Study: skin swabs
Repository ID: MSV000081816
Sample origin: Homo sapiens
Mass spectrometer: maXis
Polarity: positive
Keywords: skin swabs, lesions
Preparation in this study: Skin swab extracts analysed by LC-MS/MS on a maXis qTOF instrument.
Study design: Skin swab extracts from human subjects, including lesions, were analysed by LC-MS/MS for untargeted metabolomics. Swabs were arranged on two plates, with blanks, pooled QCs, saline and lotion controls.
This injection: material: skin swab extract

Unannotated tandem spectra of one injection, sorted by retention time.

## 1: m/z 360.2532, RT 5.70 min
360.2508,74; 344.2706,24; 330.7070,30; 319.2229,46; 318.3250,33; 318.2971,27; 318.1299,26; 316.3346,26; 316.1969,70; 315.1915,98; 273.2258,24; 269.1869,26; 256.2211,100; 255.2465,62; 227.1516,26; 221.1171,24; 212.2337,34; 187.1101,42

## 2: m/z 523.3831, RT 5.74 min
523.3853,24; 481.3199,10; 461.3618,12; 335.2418,12; 309.2288,15; 273.2138,10; 233.1828,11; 230.2451,16; 215.1668,29; 215.1364,13; 207.1184,11; 175.1375,11; 157.1779,11; 157.1212,100; 133.0840,18; 124.0904,14; 115.0724,15; 99.0774,62

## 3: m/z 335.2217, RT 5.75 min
333.1952,18; 319.3702,16; 315.2252,17; 297.2630,19; 290.2276,16; 289.2119,100; 282.1948,18; 273.2237,17; 273.1887,31; 272.2065,18; 254.2158,28; 219.1953,20; 211.2453,16; 125.1284,18; 121.0990,17; 119.0943,19; 105.0822,20; 97.0937,17

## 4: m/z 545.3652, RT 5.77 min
545.3644,100; 542.4104,10; 531.3689,9; 509.3122,10; 501.3594,8; 500.3531,11; 472.3594,10; 450.3784,10; 435.2424,9; 366.3148,10; 334.1569,9; 319.1129,10; 272.2218,42; 229.1262,12; 213.0655,8; 147.1042,12; 115.0779,10; 97.0647,10

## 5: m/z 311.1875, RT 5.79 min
309.2155,49; 309.1261,56; 294.2118,40; 293.1412,66; 291.1859,47; 267.2890,31; 250.0960,33; 247.1943,52; 217.1892,55; 169.1938,52; 151.1093,35; 143.0143,96; 113.1307,61; 105.0686,37; 99.1130,100; 99.0915,55; 91.0514,70; 85.1089,92

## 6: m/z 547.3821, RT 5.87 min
547.3788,100; 545.3717,10; 545.3242,5; 529.2826,5; 517.9901,4; 485.2959,5; 440.1642,5; 400.2615,5; 353.2361,5; 342.2149,5; 229.1243,8; 228.1223,50; 185.0715,6; 184.0733,8; 163.0726,6; 143.0834,6; 121.0643,5; 111.0785,6

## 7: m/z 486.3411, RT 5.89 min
486.3400,100; 483.2890,19; 469.3301,13; 468.3493,13; 431.2575,12; 428.3357,14; 428.2229,23; 423.2372,15; 409.2695,12; 407.3451,12; 397.2681,13; 309.1883,22; 235.1494,14; 183.1763,13; 177.1109,22; 159.0973,15; 138.1017,12; 133.0853,19

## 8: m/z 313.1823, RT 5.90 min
313.1805,100; 295.2198,8; 293.2002,7; 279.2237,6; 241.1501,7; 227.0739,7; 203.1421,10; 195.0983,8; 187.1116,8; 185.0239,8; 171.0091,8; 159.0080,11; 145.1035,7; 137.1353,6; 113.1293,7; 105.0669,7; 99.1167,7; 91.0519,7

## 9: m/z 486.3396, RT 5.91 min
486.3390,100; 484.3782,17; 475.2803,11; 469.3056,11; 391.3456,12; 385.7095,9; 365.2954,11; 328.9944,10; 283.1857,10; 243.1472,10; 229.2138,15; 210.1144,10; 199.1516,10; 185.1939,12; 177.1118,24; 141.1062,11; 133.0825,27; 109.0970,10

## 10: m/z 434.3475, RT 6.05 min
434.3462,47; 423.2599,3; 411.1924,5; 406.3692,6; 393.1542,3; 390.3189,4; 362.3179,5; 332.2177,3; 329.2852,3; 318.3016,3; 241.2345,28; 240.2299,100; 237.1227,3; 233.1997,3; 228.1225,5; 212.2336,5; 171.1712,3; 133.0898,4

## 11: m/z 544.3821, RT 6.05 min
544.3832,100; 528.3169,8; 497.1698,9; 477.2760,8; 338.2621,12; 290.2155,9; 273.2573,18; 272.2599,20; 255.2392,8; 240.2309,8; 240.2013,7; 221.1620,8; 200.1353,7; 177.1104,8; 160.1034,8; 130.0533,8; 109.1008,9; 87.0397,7

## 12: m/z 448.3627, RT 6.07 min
448.3625,13; 406.3536,1; 405.3372,2; 404.3441,2; 296.3511,1; 257.2493,1; 256.2518,2; 255.2482,13; 254.2462,100; 212.2352,1; 202.1672,1; 118.0970,1

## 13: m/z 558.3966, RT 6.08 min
558.4020,100; 527.3423,11; 463.3587,11; 425.1998,11; 415.2303,15; 319.2283,11; 306.1560,18; 254.2383,11; 241.1746,11; 233.1856,17; 221.1380,14; 203.1261,12; 197.1438,12; 177.1125,14; 163.1374,12; 133.0811,15; 131.0658,12; 118.0864,13

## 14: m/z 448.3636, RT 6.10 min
446.0025,18; 442.1882,43; 431.3012,21; 419.1837,20; 411.2950,23; 401.1814,16; 376.2694,17; 337.1586,21; 285.1663,26; 255.2468,41; 254.2507,100; 249.1572,23; 243.1217,22; 226.9350,17; 203.1395,18; 169.0322,18; 163.1110,17; 133.0860,18

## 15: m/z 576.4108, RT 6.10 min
576.4089,100; 573.3788,36; 569.8452,18; 471.3402,35; 393.3099,20; 385.2916,20; 329.1862,18; 320.2371,18; 277.2144,18; 247.0769,22; 195.0815,23; 179.1530,20; 134.0891,19; 133.0860,18; 118.0862,27; 116.0687,17; 113.0726,19; 103.0760,19

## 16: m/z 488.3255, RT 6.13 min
472.3289,4; 442.1848,7; 420.1733,4; 419.1720,4; 410.3574,5; 409.3684,23; 408.3662,100; 408.2779,3; 407.3351,4; 365.1426,4; 364.3133,6; 363.3123,12; 353.2457,3; 260.1649,3; 239.1411,9; 149.0971,3; 133.0890,7; 119.0874,4

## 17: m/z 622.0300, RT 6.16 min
622.0281,100; 620.5045,4; 620.4406,43; 620.3561,5; 619.3947,8; 604.4113,6; 603.4051,10; 540.0024,9; 477.9853,5; 393.9698,8; 329.9603,4; 325.2058,6; 290.9303,5; 289.9415,5; 277.2160,5; 233.1861,4; 177.1087,5; 133.0828,7

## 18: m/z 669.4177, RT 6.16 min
669.4156,100; 667.4832,3; 659.9173,3; 655.4397,3; 609.4263,3; 449.1197,3; 349.1866,3; 347.1440,3; 333.1784,4; 277.0912,3; 269.1010,3; 265.2000,3; 213.1736,3; 167.0915,3; 147.0445,3; 107.0675,3; 91.0361,3; 89.0570,3

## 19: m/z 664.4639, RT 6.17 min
664.4618,100; 649.4458,6; 647.4297,12; 516.3784,6; 383.2493,5; 371.1593,5; 343.2232,10; 341.2006,7; 339.1910,5; 329.1810,6; 325.2165,6; 277.2166,22; 267.1705,5; 233.1892,10; 209.1246,5; 177.1127,5; 133.0874,9; 101.0603,5

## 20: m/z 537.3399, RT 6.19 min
537.3387,100; 535.3705,5; 534.3528,4; 534.2645,5; 517.3582,4; 466.2592,5; 394.2871,4; 390.7931,4; 367.1163,4; 351.2322,4; 273.2416,5; 256.2354,5; 254.2457,4; 240.2297,10; 184.0742,5; 147.1151,7; 133.0832,4; 97.0999,4

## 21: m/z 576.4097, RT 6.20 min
576.4015,100; 574.4214,23; 574.3375,30; 559.3754,21; 517.3736,49; 452.3949,74; 429.3204,42; 428.3324,55; 414.2561,22; 293.2094,28; 270.2343,21; 233.1814,23; 215.2041,29; 215.1164,25; 205.1424,43; 193.1237,25; 192.1032,30; 118.0830,40

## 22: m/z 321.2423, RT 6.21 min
304.2296,44; 303.2283,100; 301.2045,27; 275.2314,39; 273.2242,56; 257.2247,52; 255.2049,36; 249.1755,28; 245.2255,22; 239.0883,24; 193.1409,25; 192.1824,22; 176.1478,21; 175.1512,30; 161.1295,34; 149.1301,55; 109.0937,20; 105.0429,21

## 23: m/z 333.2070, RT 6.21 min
333.2027,100; 331.1904,6; 316.1961,4; 315.1706,7; 305.2073,5; 289.2041,6; 289.1420,8; 240.2547,8; 230.1158,3; 221.1172,7; 214.1771,9; 209.1284,10; 203.1840,6; 172.9449,9; 171.0851,11; 95.0883,9; 79.0188,11

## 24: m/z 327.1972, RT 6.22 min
289.1225,55; 273.1718,43; 267.1516,62; 253.1564,47; 247.1694,68; 209.1283,47; 199.0436,87; 187.1143,45; 185.0228,44; 171.0101,77; 169.0980,51; 159.1154,63; 159.0059,59; 133.1030,47; 131.0854,100; 119.0833,66; 107.0421,50; 97.0998,69

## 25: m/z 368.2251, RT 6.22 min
368.2227,79; 366.3029,26; 346.2206,27; 345.2803,22; 345.2097,95; 328.2007,34; 327.1958,100; 321.1637,27; 304.2327,35; 285.2249,20; 259.2492,24; 241.0849,22; 237.1763,28; 185.0227,41; 171.0107,54; 169.0302,22; 159.0011,28; 125.1241,28

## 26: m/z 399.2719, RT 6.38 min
399.2746,100; 397.3089,14; 397.2395,9; 383.3295,8; 328.2212,5; 288.1984,5; 219.1291,6; 202.1265,5; 191.1823,5; 189.1219,10; 177.1167,6; 177.0868,6; 175.1467,13; 161.1315,6; 157.1020,5; 149.1283,7; 123.1128,7; 121.0633,14

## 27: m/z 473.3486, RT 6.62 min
473.3434,100; 470.7780,8; 470.2924,8; 455.3434,11; 454.1711,8; 429.3696,8; 428.3569,11; 427.3564,14; 420.2383,8; 377.3211,9; 221.1544,10; 219.2206,14; 203.1790,9; 179.1809,8; 161.1352,8; 135.1102,17; 133.0892,8; 101.0607,10

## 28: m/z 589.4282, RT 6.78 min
589.4299,100; 587.4132,4; 586.3806,2; 510.4089,3; 509.4048,10; 469.3607,4; 407.1856,2; 349.2803,2; 271.2735,2; 263.1615,2; 261.2161,2; 257.1509,2; 223.1404,2; 177.1145,3; 176.8822,2; 133.0845,3; 125.1325,2; 101.0949,2

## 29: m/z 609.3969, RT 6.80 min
609.3972,83; 607.4039,7; 607.3380,7; 606.4102,6; 539.1111,6; 532.3943,30; 531.3868,100; 526.4278,7; 516.7018,6; 509.4062,9; 509.2745,6; 403.2253,6; 352.2749,6; 280.0071,6; 227.1911,6; 177.1250,10; 133.0837,12; 131.0712,8

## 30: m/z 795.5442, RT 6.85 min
795.5387,100; 793.5308,21; 791.6179,4; 696.2095,5; 613.3418,4; 570.2601,3; 545.3564,4; 425.2167,4; 357.2173,4; 337.1486,4; 329.1637,4; 303.0981,4; 213.1598,4; 193.0227,3; 191.1418,4; 187.1306,4; 134.0836,3; 131.9533,5

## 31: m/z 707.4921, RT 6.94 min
707.4880,100; 705.9868,1; 705.4825,6; 704.5453,2; 703.5430,1; 689.5291,1; 666.5604,1; 582.3474,1; 578.3438,1; 480.0472,1; 396.2004,1; 353.9557,1; 320.2450,1; 250.1821,1; 189.1495,1; 188.1522,1; 175.1309,1; 164.9192,1

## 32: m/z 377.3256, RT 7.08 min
375.2280,18; 374.7531,16; 357.2859,17; 333.2925,11; 301.2912,17; 271.2592,24; 227.2394,23; 195.1265,100; 192.0928,15; 183.2080,22; 167.1745,23; 147.1161,13; 133.0900,36; 124.0805,16; 107.0724,24; 101.0940,15; 89.0561,31; 85.0964,18

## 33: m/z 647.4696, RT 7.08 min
647.4721,100; 645.4122,3; 644.7448,2; 644.5293,2; 644.4870,2; 643.9335,2; 452.2044,2; 451.2089,2; 435.2687,2; 419.2465,2; 408.2638,2; 337.1935,2; 307.1789,2; 233.1119,2; 177.9445,2; 177.1149,2; 131.0569,2; 93.0712,2

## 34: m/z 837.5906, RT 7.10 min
837.5874,100; 835.5739,22; 834.7003,1; 834.6462,1; 833.6251,1; 820.0042,1; 794.8000,1; 607.3765,1; 576.9527,1; 515.2565,2; 457.2475,1; 387.2260,1; 381.2734,1; 368.2012,1; 331.1982,1; 331.1017,1; 207.0648,1; 134.0811,1

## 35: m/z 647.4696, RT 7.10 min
647.4689,100; 645.3328,2; 631.4408,2; 627.0736,2; 582.0998,2; 581.3500,2; 577.8126,2; 571.4197,2; 530.3721,2; 501.3280,2; 462.2780,2; 391.2241,2; 383.2312,3; 321.1284,2; 301.2679,2; 265.1553,2; 117.0919,2; 85.1065,3

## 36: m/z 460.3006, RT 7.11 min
460.3008,100; 458.3421,17; 458.2874,14; 425.3005,14; 422.3527,15; 351.2041,45; 322.0917,15; 305.1750,20; 299.0686,21; 225.1782,14; 219.1286,15; 207.1826,15; 192.0472,16; 178.1231,17; 169.0264,18; 161.1290,15; 124.1212,13; 89.0583,24

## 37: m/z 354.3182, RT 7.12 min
354.3156,96; 352.3601,16; 341.2091,12; 333.2979,14; 332.3067,23; 331.3020,100; 329.3191,17; 314.2961,20; 313.2894,40; 303.2875,14; 301.2518,15; 296.2635,14; 275.2522,12; 245.2320,17; 199.8704,21; 191.1839,20; 167.1777,14; 144.0817,14

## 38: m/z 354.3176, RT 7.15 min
354.3210,100; 338.3376,28; 336.3257,14; 335.2414,15; 331.3002,97; 329.1252,17; 313.2922,45; 296.2795,15; 283.2498,12; 213.0941,12; 193.1983,12; 167.1770,14; 151.0823,18; 143.0818,18; 113.0799,17; 99.0622,16; 90.0516,26; 77.0016,19

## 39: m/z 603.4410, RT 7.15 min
603.4411,100; 601.3911,6; 600.3845,3; 570.3845,3; 565.2790,2; 528.7476,3; 523.5543,3; 517.2480,2; 413.7563,4; 367.1850,2; 347.2577,2; 319.1602,2; 283.1700,2; 250.1700,3; 207.0719,3; 187.9781,2; 161.0824,3; 133.0831,3

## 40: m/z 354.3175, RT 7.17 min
354.3210,100; 332.3021,14; 331.2959,64; 329.1525,10; 313.2972,17; 313.1419,14; 308.8978,11; 253.0989,10; 247.2430,10; 217.0425,11; 213.0383,12; 156.0226,13; 147.0799,12; 131.0845,13; 115.9545,10; 105.9678,10; 103.0579,13; 99.0624,10

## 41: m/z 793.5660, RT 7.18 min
793.5624,100; 791.5588,3; 790.6121,3; 790.5338,1; 730.3201,1; 721.5359,1; 715.0143,1; 686.4575,1; 561.2900,1; 559.2881,1; 542.3480,1; 398.2425,1; 396.3526,1; 379.2826,1; 299.1807,1; 184.0711,1; 133.0828,3; 89.0459,1

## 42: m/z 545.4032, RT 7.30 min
545.4027,100; 505.3047,5; 487.2993,7; 483.2571,2; 431.2455,3; 375.1727,12; 353.2553,3; 328.2014,3; 319.1083,5; 309.1638,2; 307.1699,3; 263.0441,5; 242.1771,3; 229.2132,6; 221.1600,3; 175.1349,3; 133.0855,4; 110.0356,2

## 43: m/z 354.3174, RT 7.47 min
354.3188,100; 349.3263,8; 336.3109,7; 332.3128,19; 331.3005,53; 326.2866,9; 314.2847,8; 313.2881,12; 311.2828,7; 295.2794,10; 251.2717,9; 168.0347,7; 143.1069,7; 139.9898,8; 117.0724,10; 107.0832,9; 99.0619,22; 85.0987,7

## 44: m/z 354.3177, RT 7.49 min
354.3162,100; 332.3102,14; 331.3008,62; 323.1149,3; 313.2938,9; 300.0421,5; 295.2755,4; 175.1507,3; 149.1002,3; 147.0787,7; 127.0934,4; 118.0729,3; 116.0510,3; 113.0770,7; 112.0653,3; 103.0583,3; 95.0988,4; 77.0003,4

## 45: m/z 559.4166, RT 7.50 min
559.4167,100; 479.2475,3; 434.1230,4; 381.2451,4; 291.2223,5; 243.1806,3; 232.0726,4; 219.1596,3; 191.1277,8; 177.1087,7; 175.1382,3; 163.1367,3; 133.0843,4; 132.0720,4; 127.1515,5; 125.1667,3; 125.1302,3; 101.0915,3

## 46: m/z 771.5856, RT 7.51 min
767.5910,27; 723.4715,24; 713.5370,25; 675.4934,25; 616.0247,28; 608.1739,26; 470.2491,30; 348.2885,27; 347.2816,40; 240.1160,35; 231.1923,81; 189.1519,34; 175.1311,44; 173.1542,25; 133.0857,49; 117.0919,100; 115.1146,29; 101.0996,40

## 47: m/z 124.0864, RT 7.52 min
124.0856,100; 76.4099,6

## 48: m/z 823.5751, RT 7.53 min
823.5762,100; 821.5497,3; 820.6243,2; 820.5600,2; 763.5222,5; 735.5534,2; 727.2648,2; 503.2913,2; 483.3718,2; 441.1808,2; 422.1460,2; 374.8087,2; 356.0623,2; 239.1820,2; 228.1147,3; 191.1269,3; 177.1130,2; 143.1056,2

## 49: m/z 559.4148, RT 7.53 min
559.4150,100; 542.3754,6; 517.3674,4; 399.2781,5; 323.2244,8; 301.2170,5; 279.2140,4; 277.8393,5; 273.2400,4; 249.1717,5; 232.1560,4; 229.1996,5; 215.2002,7; 205.1413,6; 191.1279,4; 185.1891,5; 147.1004,6; 103.0737,6

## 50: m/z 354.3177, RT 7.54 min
354.3169,100; 352.3645,6; 352.2693,8; 332.2994,19; 331.2995,71; 331.2606,5; 314.2927,10; 313.2810,6; 295.2762,12; 293.2877,7; 235.2415,9; 219.1028,8; 169.1917,11; 165.1650,6; 113.0750,7; 113.0574,9; 101.0422,16; 99.0598,12

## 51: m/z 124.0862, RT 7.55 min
124.0859,100; 113.9615,7

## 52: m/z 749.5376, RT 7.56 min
749.5321,100; 747.3959,5; 710.2405,5; 691.5385,6; 685.2550,5; 601.3458,6; 598.3618,5; 589.3932,5; 525.2317,5; 441.0961,6; 424.2009,5; 419.2088,5; 356.0827,5; 259.2334,5; 177.1128,6; 171.1826,5; 166.1069,5; 117.0869,4

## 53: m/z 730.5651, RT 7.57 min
730.5643,100; 728.5016,13; 713.5400,6; 590.2999,9; 579.3367,7; 453.4051,6; 366.2058,8; 353.2273,7; 323.2336,6; 305.2670,7; 231.2173,6; 211.2328,7; 178.1220,6; 177.1128,10; 155.1748,8; 131.0742,6; 127.1458,7; 125.0561,7

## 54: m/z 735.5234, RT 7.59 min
735.5215,100; 733.5449,4; 733.5076,4; 726.4896,5; 717.3152,4; 608.3757,4; 576.4263,4; 548.6834,4; 487.3117,3; 431.2601,3; 412.1462,3; 405.1873,3; 379.3083,3; 286.1620,4; 283.2107,3; 280.1990,4; 187.1109,5; 89.0594,4

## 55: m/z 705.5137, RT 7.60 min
705.5114,100; 703.4913,4; 703.4476,3; 701.4651,4; 588.3438,3; 552.9430,3; 541.8289,3; 506.3126,3; 441.3436,4; 431.9205,3; 409.2752,3; 392.0360,3; 313.1487,4; 264.1928,4; 249.1572,3; 243.2319,3; 195.1034,3; 177.1117,3

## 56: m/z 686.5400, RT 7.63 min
686.5390,91; 625.5256,28; 601.4146,19; 483.4084,23; 451.3703,27; 399.2437,17; 381.2565,20; 353.2841,28; 311.2828,19; 301.2689,17; 234.0115,24; 228.1220,100; 223.1582,22; 175.1283,17; 171.1719,24; 163.0547,23; 85.0991,28; 81.0277,27

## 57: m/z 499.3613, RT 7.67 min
499.3570,100; 497.3522,5; 496.8221,5; 496.5817,9; 466.2669,4; 459.2732,4; 453.2851,4; 403.2029,4; 378.2094,4; 362.9201,5; 361.2292,5; 359.3260,5; 359.2143,5; 303.1768,5; 295.8011,5; 292.9319,8; 232.9704,4; 198.8599,5

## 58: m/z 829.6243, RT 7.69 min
829.6193,26; 827.7997,13; 826.5558,14; 599.4409,15; 349.2700,19; 347.2839,20; 307.2498,26; 291.2077,11; 290.2452,18; 289.2375,32; 249.2210,13; 231.2555,15; 231.1931,63; 175.1315,12; 174.1643,18; 173.1524,100; 117.0897,21; 115.1109,91

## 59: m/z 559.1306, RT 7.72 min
559.1314,100; 557.3998,9; 507.3977,9; 420.2594,14; 375.2339,10; 374.0955,24; 373.0926,12; 372.1388,9; 372.0936,13; 355.0631,9; 313.1797,10; 299.0671,12; 281.0479,13; 227.0358,10; 226.0663,11; 225.0597,14; 129.0995,9; 117.0715,9

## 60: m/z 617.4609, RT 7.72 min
617.4580,100; 615.5049,5; 615.4489,3; 614.5015,6; 614.3976,4; 571.6936,4; 518.3389,5; 475.2814,3; 437.3775,5; 375.1804,7; 356.8420,4; 337.0884,4; 312.7650,4; 275.0364,4; 221.1378,3; 219.1814,3; 169.0829,4; 89.0559,4
